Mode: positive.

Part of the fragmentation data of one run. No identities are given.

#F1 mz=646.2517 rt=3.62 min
137.0600 : 20
175.0751 : 8
187.0757 : 17
201.0910 : 17
265.0862 : 6
297.1126 : 100
298.1159 : 20
299.1258 : 8
307.0964 : 6
321.1123 : 14
333.1130 : 11
335.1277 : 19
347.1290 : 7
521.1953 : 8

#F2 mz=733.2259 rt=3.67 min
137.0608 : 6
151.0397 : 29
152.0432 : 5
203.1060 : 5
385.1580 : 5
386.1692 : 6
387.2092 : 5
389.2241 : 5
393.2944 : 6
401.1319 : 6
730.3070 : 65
731.2094 : 14
731.3130 : 47
733.2242 : 100

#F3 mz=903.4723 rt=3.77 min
151.0380 : 7
211.1456 : 2
284.0981 : 2
336.1257 : 3
355.1818 : 2
366.1434 : 2
737.2222 : 2
901.4536 : 2
903.4705 : 100

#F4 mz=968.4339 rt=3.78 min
147.0441 : 7
151.0394 : 3
396.1801 : 17
397.1866 : 4
410.1983 : 3
465.2414 : 6
613.2917 : 5
670.3530 : 4
820.3817 : 6
821.3793 : 4
822.3973 : 100
823.3994 : 51
824.4025 : 18
968.4329 : 20

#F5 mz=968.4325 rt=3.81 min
137.0568 : 8
147.0425 : 6
151.0389 : 8
204.0836 : 6
297.1104 : 7
396.1769 : 9
397.1869 : 7
465.2419 : 6
644.0111 : 5
670.3395 : 5
822.3967 : 100
823.4034 : 38
824.4000 : 10
968.4370 : 15

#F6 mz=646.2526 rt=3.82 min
137.0604 : 21
175.0760 : 9
187.0751 : 17
201.0918 : 18
265.0870 : 7
297.1129 : 100
298.1172 : 16
299.1231 : 7
303.1032 : 6
307.0975 : 7
321.1132 : 13
333.1141 : 13
335.1283 : 18
347.1263 : 7

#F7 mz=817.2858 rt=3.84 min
137.0592 : 16
151.0394 : 100
152.0424 : 11
153.0548 : 89
259.0962 : 12
301.1068 : 16
497.1574 : 31
498.1703 : 12
499.1714 : 18
500.1784 : 11
538.1636 : 10
662.2156 : 21
663.2150 : 16
665.2393 : 13

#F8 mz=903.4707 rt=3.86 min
151.0393 : 8
357.1497 : 3
557.1737 : 4
903.4708 : 100

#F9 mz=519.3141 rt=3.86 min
137.0588 : 4
142.9403 : 19
151.0381 : 9
201.0907 : 4
413.2267 : 3
432.2654 : 3
501.3149 : 4
517.3523 : 5
519.3120 : 100

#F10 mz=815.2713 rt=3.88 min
137.0596 : 6
151.0395 : 100
152.0416 : 9
153.0549 : 58
154.0584 : 6
293.0808 : 16
325.1098 : 21
497.1570 : 8
498.1678 : 7
595.3500 : 10
662.2166 : 12
663.2224 : 12
664.2284 : 9
815.2665 : 10

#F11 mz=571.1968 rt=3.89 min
131.0501 : 10
137.0597 : 74
151.0389 : 100
175.0387 : 13
199.0762 : 14
201.0901 : 10
265.0863 : 11
337.1042 : 13
364.1328 : 14
390.1482 : 11
401.1423 : 15
403.1564 : 9
525.1917 : 21
571.1942 : 19

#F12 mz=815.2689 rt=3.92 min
137.0588 : 9
151.0393 : 100
153.0552 : 78
259.0966 : 10
311.0923 : 29
325.1104 : 10
327.0874 : 48
351.1210 : 9
451.1382 : 9
497.1612 : 17
499.1744 : 20
595.3485 : 8
663.2219 : 8
665.2361 : 10

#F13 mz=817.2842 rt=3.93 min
137.0598 : 10
151.0391 : 100
153.0546 : 90
259.0981 : 14
301.1057 : 12
327.0871 : 16
339.1228 : 10
497.1609 : 34
498.1605 : 12
499.1758 : 23
539.1705 : 10
662.2171 : 16
663.2206 : 19
665.2354 : 10

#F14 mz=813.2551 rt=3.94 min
151.0390 : 100
152.0425 : 11
153.0543 : 71
259.0975 : 11
301.1073 : 15
311.0909 : 16
327.0876 : 25
362.1153 : 12
497.1601 : 57
498.1649 : 18
510.1674 : 15
662.2172 : 25
663.2202 : 24
664.2274 : 12

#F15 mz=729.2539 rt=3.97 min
137.0607 : 13
151.0387 : 100
152.0427 : 15
163.0382 : 5
297.1163 : 7
315.0997 : 2
375.1252 : 4
379.1203 : 3
429.2338 : 3
471.1803 : 3
499.1768 : 5
501.1792 : 3
551.1689 : 3
694.2357 : 2

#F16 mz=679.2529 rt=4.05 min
137.0605 : 40
151.0394 : 100
152.0420 : 15
153.0539 : 18
259.0960 : 20
293.0808 : 15
297.1112 : 12
313.1056 : 12
325.1076 : 16
339.1224 : 22
365.1353 : 15
509.1963 : 17
527.2007 : 18
679.2493 : 20

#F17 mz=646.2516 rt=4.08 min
137.0597 : 35
175.0766 : 12
187.0758 : 39
201.0906 : 34
297.1120 : 100
298.1163 : 18
299.1262 : 17
317.1152 : 11
321.1134 : 25
333.1127 : 27
334.1162 : 10
335.1284 : 31
347.1257 : 18
521.1971 : 17

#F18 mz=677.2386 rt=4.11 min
137.0598 : 39
151.0389 : 100
152.0436 : 11
293.0800 : 53
294.0865 : 18
319.0957 : 26
323.1306 : 14
325.1081 : 70
326.1145 : 17
351.1246 : 26
363.1208 : 12
526.1987 : 48
527.2023 : 19
677.2372 : 47

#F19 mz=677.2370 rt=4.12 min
137.0598 : 43
151.0394 : 100
189.0551 : 10
265.0857 : 14
293.0811 : 48
294.0848 : 13
319.0983 : 26
325.1086 : 61
337.1458 : 46
351.1257 : 22
364.1322 : 35
526.1996 : 32
527.2070 : 21
677.2332 : 29

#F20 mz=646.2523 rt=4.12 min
137.0601 : 39
175.0750 : 14
187.0757 : 43
201.0911 : 43
297.1130 : 100
298.1162 : 18
299.1298 : 12
303.1042 : 16
307.0964 : 14
321.1127 : 29
333.1109 : 35
335.1276 : 35
347.1274 : 15
521.1937 : 20

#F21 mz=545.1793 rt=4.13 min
151.0392 : 100
152.0412 : 8
153.0527 : 6
219.1012 : 5
221.1170 : 6
241.0858 : 6
333.1135 : 13
363.1207 : 7
364.1312 : 27
365.1353 : 11
366.1430 : 6
393.1363 : 5
543.1664 : 7
545.1731 : 12

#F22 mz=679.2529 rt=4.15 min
137.0596 : 84
151.0393 : 100
153.0545 : 20
159.0434 : 19
297.1121 : 23
325.1069 : 24
337.1445 : 20
348.1488 : 19
351.1560 : 57
364.1310 : 98
365.1360 : 27
525.1904 : 18
526.1956 : 33
527.2047 : 37

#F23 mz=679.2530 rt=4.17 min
137.0598 : 61
151.0392 : 82
153.0548 : 22
191.0704 : 15
293.0812 : 17
297.1119 : 27
325.1073 : 22
339.1229 : 16
351.1562 : 40
364.1309 : 100
365.1349 : 26
526.1987 : 24
527.2053 : 42
679.2515 : 15

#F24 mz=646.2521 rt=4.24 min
137.0595 : 24
175.0770 : 12
187.0747 : 36
201.0923 : 34
297.1126 : 100
298.1168 : 18
299.1273 : 12
307.0976 : 9
317.1167 : 10
321.1143 : 19
333.1113 : 24
335.1287 : 22
347.1294 : 15
521.1970 : 10

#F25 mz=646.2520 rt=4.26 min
137.0590 : 32
175.0755 : 14
187.0750 : 48
201.0915 : 43
297.1125 : 100
298.1182 : 17
299.1273 : 13
303.1017 : 8
307.0974 : 9
321.1110 : 24
333.1127 : 30
335.1269 : 23
347.1288 : 19
521.1960 : 13

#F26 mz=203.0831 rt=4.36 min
94.0436 : 5
122.0357 : 8
123.0450 : 68
124.0492 : 9
137.0602 : 57
138.0664 : 16
147.9841 : 9
151.0232 : 7
160.9908 : 100
161.9969 : 9
179.0011 : 70
180.0076 : 4
193.0162 : 4
197.0121 : 33

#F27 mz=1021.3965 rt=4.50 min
137.0605 : 10
138.0543 : 13
151.0393 : 100
152.0416 : 8
204.0890 : 10
205.1223 : 14
259.0964 : 11
337.1472 : 21
352.1188 : 8
359.1225 : 7
366.1374 : 8
483.1821 : 10
497.1555 : 23
869.3606 : 8

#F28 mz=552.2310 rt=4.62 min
95.0861 : 7
163.1495 : 10
395.2266 : 72
396.2292 : 23
413.2368 : 67
414.2382 : 16
431.2459 : 32
432.2530 : 6
493.1934 : 100
494.2018 : 25
495.1839 : 8
511.2014 : 75
512.2073 : 29
529.2114 : 32

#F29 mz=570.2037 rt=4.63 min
251.0595 : 10
409.1756 : 11
411.1995 : 100
412.1974 : 32
413.1966 : 51
414.2007 : 19
415.1958 : 15
429.2040 : 36
431.2119 : 26
432.2143 : 12
449.2246 : 16
509.1689 : 14
529.1838 : 17
531.1726 : 11

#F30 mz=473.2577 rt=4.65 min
109.1032 : 8
149.1333 : 14
163.1454 : 11
175.1483 : 7
181.1239 : 8
195.1356 : 9
201.1686 : 7
207.1383 : 7
221.1562 : 7
247.1696 : 7
275.2010 : 10
289.2151 : 7
357.2796 : 100
358.2804 : 35

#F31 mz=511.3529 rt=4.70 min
108.0802 : 4
150.0923 : 8
151.0395 : 8
168.1023 : 56
169.1039 : 5
219.1743 : 100
220.1791 : 14
293.1854 : 21
294.1928 : 6
383.2462 : 14
384.2505 : 66
385.2558 : 21
395.2245 : 9
508.3183 : 7

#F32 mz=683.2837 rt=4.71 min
135.0450 : 10
137.0580 : 11
151.0400 : 27
151.0797 : 6
175.1120 : 15
203.1078 : 7
293.0786 : 14
311.1617 : 8
321.0773 : 100
322.0764 : 23
323.0812 : 7
353.1010 : 51
354.1046 : 15
681.4461 : 6

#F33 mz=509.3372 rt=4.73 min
126.0914 : 4
137.0596 : 7
151.0421 : 6
153.0542 : 4
203.1074 : 4
219.1725 : 4
328.1911 : 10
382.2410 : 5
383.2466 : 65
384.2527 : 100
385.2566 : 34
386.2637 : 4
507.3216 : 9
509.3344 : 9

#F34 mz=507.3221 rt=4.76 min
137.0591 : 6
151.0413 : 3
165.0930 : 2
171.0831 : 2
203.1080 : 3
299.1248 : 2
315.1225 : 2
328.1921 : 5
382.2377 : 6
383.2461 : 93
384.2523 : 100
385.2579 : 21
507.3245 : 18

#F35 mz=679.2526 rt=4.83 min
137.0617 : 5
151.0385 : 29
202.0983 : 5
261.0923 : 6
293.1189 : 13
310.1195 : 13
311.1243 : 6
325.1434 : 100
326.1466 : 26
379.1525 : 6
403.1525 : 5
527.2047 : 8
677.2305 : 6
679.2459 : 14

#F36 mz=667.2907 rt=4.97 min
135.0433 : 47
137.0591 : 45
151.0390 : 31
151.0747 : 100
159.0807 : 58
173.0964 : 17
191.1054 : 37
203.1088 : 36
205.1240 : 18
217.1223 : 22
326.1158 : 40
339.1248 : 32
341.1751 : 34
622.0315 : 28

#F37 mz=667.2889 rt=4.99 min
137.0597 : 100
138.0616 : 16
151.0395 : 26
151.0759 : 43
159.0794 : 24
165.0885 : 31
177.0915 : 22
203.1053 : 25
205.1206 : 22
217.1205 : 13
307.0970 : 14
339.1236 : 49
622.0315 : 34
667.2917 : 12

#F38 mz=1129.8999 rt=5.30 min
151.1452 : 3
163.1455 : 3
169.1251 : 2
195.1376 : 3
209.1524 : 3
237.1851 : 3
245.2261 : 4
263.2002 : 3
323.2736 : 8
341.2855 : 15
342.2879 : 3
359.2941 : 100
360.2987 : 25
361.3032 : 4

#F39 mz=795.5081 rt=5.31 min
415.2532 : 19
416.2581 : 11
433.2688 : 7
434.2660 : 9
435.2651 : 5
451.2746 : 12
452.2785 : 11
453.2706 : 7
791.5495 : 5
792.5529 : 11
795.5057 : 100

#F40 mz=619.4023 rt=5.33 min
289.9436 : 6
331.9526 : 7
351.9604 : 7
393.9720 : 20
413.9773 : 11
415.9721 : 13
455.9862 : 17
457.9847 : 7
475.9937 : 19
477.9901 : 34
540.0064 : 91
541.0085 : 8
558.0170 : 29
619.4034 : 100

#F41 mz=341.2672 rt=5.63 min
264.0797 : 7
292.0806 : 6
307.0997 : 9
321.2101 : 16
339.2212 : 10
341.2666 : 100

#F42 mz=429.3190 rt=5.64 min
85.0281 : 8
134.0268 : 11
151.0747 : 7
165.0910 : 13
324.3247 : 8
340.2172 : 4
355.2021 : 5
367.2814 : 6
371.1925 : 4
426.3608 : 9
429.3198 : 100

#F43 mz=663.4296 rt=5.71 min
137.0594 : 7
151.0763 : 14
203.1063 : 10
217.0886 : 3
327.1604 : 8
339.1238 : 12
340.1312 : 98
341.1342 : 11
605.4252 : 3
622.0316 : 6
663.4294 : 100

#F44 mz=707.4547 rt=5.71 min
137.0598 : 5
534.5253 : 5
649.4456 : 5
707.4566 : 100

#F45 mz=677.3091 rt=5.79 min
151.0750 : 2
159.0415 : 33
213.0884 : 11
327.1607 : 3
343.2220 : 2
349.1429 : 43
350.1470 : 17
351.1567 : 100
352.1602 : 20
367.1505 : 2
677.3074 : 56

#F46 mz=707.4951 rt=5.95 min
534.5253 : 9
644.0118 : 6
707.4918 : 100

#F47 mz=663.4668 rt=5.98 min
175.1139 : 5
494.4899 : 4
622.0301 : 16
663.4659 : 100

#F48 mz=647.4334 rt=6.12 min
255.2087 : 6
267.1628 : 7
285.1779 : 6
303.1904 : 7
317.2032 : 4
323.1923 : 4
343.2206 : 6
345.2398 : 4
347.1982 : 58
359.1895 : 6
569.4019 : 4
596.3519 : 4
644.0031 : 8
647.4352 : 100

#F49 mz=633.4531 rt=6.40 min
153.0204 : 5
184.8857 : 5
633.4565 : 100

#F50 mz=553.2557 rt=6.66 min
419.1832 : 9
420.1764 : 2
550.6290 : 31
551.6393 : 14
553.2570 : 100

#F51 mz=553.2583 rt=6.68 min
119.0834 : 4
184.8893 : 4
264.2650 : 5
419.1825 : 7
473.3535 : 4
550.6304 : 49
551.6295 : 27
553.2552 : 100

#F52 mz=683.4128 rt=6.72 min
324.1252 : 3
339.2491 : 3
341.2655 : 15
342.2703 : 5
365.1337 : 5
510.4810 : 3
680.5302 : 8
681.5309 : 5
683.4133 : 100

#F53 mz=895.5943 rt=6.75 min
895.5980 : 100

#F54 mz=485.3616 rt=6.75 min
482.3995 : 3
485.3595 : 100

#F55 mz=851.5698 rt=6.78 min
80.9494 : 3
183.1475 : 3
485.3585 : 3
659.2977 : 3
680.5192 : 3
848.5571 : 3
851.5704 : 100

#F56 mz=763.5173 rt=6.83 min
457.2379 : 1
464.2845 : 2
721.2577 : 2
739.2627 : 2
760.4899 : 8
760.9936 : 9
761.4821 : 4
761.9907 : 2
763.5174 : 100

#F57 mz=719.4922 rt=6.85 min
184.0754 : 2
357.2756 : 1
659.2772 : 1
675.4999 : 2
716.4612 : 1
716.9658 : 1
717.4669 : 2
719.4927 : 100

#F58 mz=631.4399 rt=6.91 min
295.1960 : 12
301.2150 : 4
302.2242 : 4
313.2056 : 14
331.2163 : 13
336.1180 : 3
349.2277 : 3
351.1440 : 3
351.2137 : 3
628.3593 : 3
629.2975 : 3
629.4338 : 6
629.5289 : 4
631.4385 : 100

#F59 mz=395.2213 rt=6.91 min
116.9730 : 53
143.0002 : 32
158.9948 : 78
170.9954 : 92
172.9912 : 36
173.0101 : 100
174.9908 : 96
184.9855 : 67
185.0094 : 44
189.0063 : 65
199.0018 : 34
199.0249 : 42
313.1675 : 64
331.1771 : 33

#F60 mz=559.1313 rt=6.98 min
223.0657 : 2
225.0504 : 2
226.0544 : 2
283.0440 : 2
285.0109 : 2
287.0078 : 2
299.0627 : 2
301.0658 : 2
301.2115 : 6
302.0615 : 2
356.0721 : 2
357.0700 : 2
358.0713 : 3
559.1314 : 100

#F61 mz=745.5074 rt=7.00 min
466.2999 : 5
701.5034 : 10
745.5054 : 100

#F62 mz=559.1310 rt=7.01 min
121.1022 : 5
165.0936 : 4
223.0604 : 3
225.0560 : 4
301.2097 : 8
319.2148 : 4
357.0690 : 4
557.4146 : 4
559.1313 : 100

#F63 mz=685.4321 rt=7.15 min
181.0253 : 3
324.1220 : 9
325.1285 : 3
336.1221 : 3
353.2790 : 3
357.2792 : 3
358.2730 : 3
401.2667 : 11
402.2664 : 4
682.5136 : 3
683.4317 : 3
683.5109 : 9
685.4360 : 100

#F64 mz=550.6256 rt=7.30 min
142.9389 : 5
184.8920 : 3
282.1057 : 3
298.3460 : 4
299.0620 : 3
355.0688 : 3
550.6283 : 100

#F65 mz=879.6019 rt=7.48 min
217.1073 : 3
701.4965 : 2
841.4251 : 1
877.5850 : 9
879.6028 : 100

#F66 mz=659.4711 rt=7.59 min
247.1694 : 1
261.1898 : 1
357.2806 : 6
358.2804 : 1
383.1384 : 1
439.2047 : 8
440.2127 : 1
495.2666 : 25
496.2699 : 4
551.3269 : 20
552.3280 : 3
607.3916 : 10
608.3963 : 2
659.4712 : 100

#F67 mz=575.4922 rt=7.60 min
95.0858 : 5
151.1500 : 3
219.1748 : 88
220.1767 : 17
299.2401 : 3
357.3244 : 100
358.3322 : 19
359.3325 : 3
572.4603 : 4
573.4565 : 4
575.4958 : 9

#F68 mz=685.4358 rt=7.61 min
685.2920 : 1
685.4354 : 100

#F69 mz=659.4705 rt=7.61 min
357.2785 : 13
358.2810 : 4
383.1405 : 7
439.2044 : 26
440.2053 : 3
495.2665 : 77
496.2699 : 17
551.3300 : 48
552.3275 : 10
607.3896 : 27
608.3949 : 5
657.3617 : 2
657.5152 : 2
659.4694 : 100

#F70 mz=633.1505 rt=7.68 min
223.0651 : 3
225.0488 : 2
233.1168 : 2
283.0482 : 1
285.0135 : 3
299.0610 : 2
300.0697 : 2
355.0703 : 4
356.0699 : 4
357.0692 : 8
359.0305 : 2
429.0876 : 2
631.4625 : 3
633.1519 : 100

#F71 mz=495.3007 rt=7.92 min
155.0093 : 10
187.0381 : 4
495.3019 : 100

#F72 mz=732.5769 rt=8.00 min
135.1156 : 5
158.0844 : 5
203.1422 : 5
211.1502 : 7
215.1792 : 11
252.1618 : 6
266.1722 : 5
304.1858 : 5
321.2569 : 12
322.2660 : 5
339.2679 : 19
340.2740 : 12
414.3002 : 100
415.3011 : 27

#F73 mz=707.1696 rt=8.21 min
86.0961 : 2
184.0730 : 32
185.0757 : 2
225.0627 : 2
309.2566 : 4
342.0183 : 3
355.0688 : 2
355.2662 : 3
356.0723 : 3
357.0679 : 7
357.2793 : 7
359.0303 : 3
534.5233 : 3
707.1687 : 100

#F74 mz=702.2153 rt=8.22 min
184.0730 : 100
223.0631 : 26
225.0458 : 12
266.9978 : 13
281.0519 : 22
285.0113 : 20
299.0624 : 28
341.0197 : 23
355.0710 : 76
356.0700 : 30
357.0678 : 16
359.0297 : 20
371.1024 : 21
429.0891 : 17

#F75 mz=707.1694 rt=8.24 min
184.0739 : 36
185.0771 : 5
223.0648 : 4
281.0530 : 2
299.0633 : 3
355.0711 : 5
355.2643 : 3
356.0714 : 2
357.0701 : 8
357.2784 : 4
358.0668 : 3
360.0291 : 2
534.5231 : 2
707.1684 : 100

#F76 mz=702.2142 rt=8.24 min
184.0733 : 100
223.0639 : 20
225.0458 : 7
267.0011 : 10
281.0515 : 16
285.0100 : 12
299.0630 : 17
341.0186 : 14
355.0712 : 41
356.0726 : 13
357.0693 : 7
359.0289 : 13
371.0999 : 12
429.0866 : 8

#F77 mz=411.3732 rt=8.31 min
173.1053 : 8
187.1266 : 20
199.1208 : 6
219.0938 : 4
396.3472 : 4
411.3737 : 100

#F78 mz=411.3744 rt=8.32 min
151.0750 : 4
172.0953 : 5
173.1077 : 11
174.1107 : 3
186.1151 : 4
187.1250 : 22
188.1257 : 6
396.3527 : 4
411.3729 : 100

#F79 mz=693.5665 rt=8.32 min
163.1490 : 5
177.0897 : 4
184.0741 : 4
216.9228 : 5
221.1579 : 4
323.2776 : 4
353.2647 : 5
357.2741 : 8
416.3186 : 9
601.5146 : 4
691.3544 : 8
691.4586 : 5
691.5304 : 6
693.5633 : 100

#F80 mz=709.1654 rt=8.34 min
109.1011 : 7
184.0718 : 15
215.1809 : 6
247.1681 : 11
355.2642 : 8
357.2780 : 17
412.2793 : 8
416.3174 : 6
534.5323 : 17
706.5601 : 8
707.1685 : 100
707.5433 : 64
707.6270 : 6
709.1689 : 35

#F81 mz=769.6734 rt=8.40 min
164.9857 : 11
165.0924 : 22
179.0019 : 34
180.9891 : 12
194.9965 : 29
197.0122 : 14
198.9912 : 8
213.0080 : 17
229.0034 : 20
435.2827 : 10
488.2782 : 11
766.5868 : 9
767.5684 : 9
769.6714 : 100

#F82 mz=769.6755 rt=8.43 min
165.0905 : 12
179.0014 : 41
180.0018 : 8
180.9817 : 8
194.9957 : 19
197.0126 : 16
213.0073 : 14
229.0042 : 17
249.0785 : 7
449.2946 : 7
464.2796 : 7
488.2843 : 10
767.5834 : 8
769.6755 : 100

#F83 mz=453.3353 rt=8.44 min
121.1030 : 5
138.1270 : 13
166.1232 : 12
174.1110 : 5
184.1326 : 7
187.0373 : 100
188.0428 : 11
270.3156 : 9
451.2638 : 9
451.3182 : 12
453.3301 : 6

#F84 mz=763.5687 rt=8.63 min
126.0187 : 2
135.1154 : 2
167.0715 : 3
337.2743 : 3
464.2817 : 3
466.2889 : 2
486.2632 : 2
622.0251 : 3
663.5286 : 3
760.5267 : 3
761.5472 : 2
761.6301 : 3
761.7410 : 2
763.5690 : 100

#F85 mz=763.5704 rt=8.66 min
148.0026 : 2
385.1634 : 2
393.2968 : 3
457.2271 : 2
464.2798 : 5
469.3217 : 2
486.2698 : 2
625.5242 : 2
760.5396 : 3
761.5634 : 5
761.6598 : 4
763.5696 : 100

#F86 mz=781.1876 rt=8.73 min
184.0733 : 4
223.0647 : 4
281.0517 : 3
285.0134 : 3
299.0614 : 3
341.0175 : 3
355.0719 : 10
356.0710 : 6
357.0698 : 9
359.0307 : 3
361.0270 : 3
371.0990 : 3
431.0875 : 3
781.1873 : 100

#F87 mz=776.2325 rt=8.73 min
149.0454 : 10
223.0633 : 30
266.9994 : 14
281.0509 : 26
285.0109 : 18
299.0616 : 30
341.0193 : 19
355.0703 : 100
356.0711 : 34
357.0686 : 21
359.0294 : 21
371.1010 : 28
372.1039 : 11
429.0895 : 22

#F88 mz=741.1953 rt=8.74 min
147.0660 : 28
149.0453 : 35
221.0838 : 26
225.0416 : 20
239.0942 : 24
281.0511 : 84
282.0542 : 16
299.0615 : 100
300.0635 : 28
301.0581 : 19
341.0188 : 38
355.0712 : 23
359.0294 : 57
415.0364 : 24

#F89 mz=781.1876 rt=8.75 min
223.0636 : 7
281.0515 : 4
285.0069 : 5
299.0581 : 4
343.0191 : 4
355.0708 : 10
356.0684 : 7
357.0685 : 11
358.0683 : 5
361.0256 : 4
371.1001 : 5
373.0957 : 4
431.0897 : 3
781.1862 : 100

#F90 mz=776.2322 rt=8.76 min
223.0645 : 24
267.0002 : 15
281.0510 : 19
285.0123 : 16
299.0598 : 34
341.0185 : 26
355.0709 : 100
356.0705 : 25
357.0715 : 25
359.0276 : 26
371.1008 : 28
372.1001 : 17
429.0880 : 20
430.0909 : 13

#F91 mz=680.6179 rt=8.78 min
95.0847 : 11
245.2275 : 15
262.2561 : 74
263.2582 : 19
280.2639 : 78
281.2671 : 17
298.2737 : 39
424.3802 : 12
625.5222 : 23
644.6029 : 23
662.6077 : 100
663.6143 : 55
664.6141 : 17
680.6122 : 15
